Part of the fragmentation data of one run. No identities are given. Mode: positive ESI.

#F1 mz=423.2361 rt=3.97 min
peaks:
- MZ: 51.0248
  y: 5
- MZ: 51.9257
  y: 5
- MZ: 62.8921
  y: 7
- MZ: 128.9717
  y: 5
- MZ: 423.2361
  y: 100

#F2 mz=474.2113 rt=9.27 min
peaks:
- MZ: 258.9970
  y: 3
- MZ: 277.0058
  y: 8
- MZ: 351.1283
  y: 11
- MZ: 387.1520
  y: 13
- MZ: 392.1612
  y: 3
- MZ: 405.1630
  y: 100
- MZ: 410.1659
  y: 9
- MZ: 423.1737
  y: 15
- MZ: 428.1791
  y: 31
- MZ: 433.1852
  y: 2
- MZ: 451.2001
  y: 5

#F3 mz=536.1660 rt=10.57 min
peaks:
- MZ: 73.0476
  y: 7
- MZ: 79.0212
  y: 2
- MZ: 91.0577
  y: 37
- MZ: 114.0741
  y: 5
- MZ: 149.0450
  y: 16
- MZ: 167.0558
  y: 52
- MZ: 217.9082
  y: 2
- MZ: 221.0834
  y: 3
- MZ: 223.0656
  y: 5
- MZ: 225.0436
  y: 6
- MZ: 239.0969
  y: 8
- MZ: 267.0031
  y: 4
- MZ: 281.0510
  y: 12
- MZ: 283.0327
  y: 11
- MZ: 299.0627
  y: 100
- MZ: 344.9788
  y: 10
- MZ: 359.0311
  y: 7
- MZ: 415.0374
  y: 12
- MZ: 462.0814
  y: 3

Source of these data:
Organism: Cyanobacteria
Instrument: Q Exactive
Method: Q Exactive positive, data-dependent top 18
Data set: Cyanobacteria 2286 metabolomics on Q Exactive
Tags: Cyanobacteria
MassIVE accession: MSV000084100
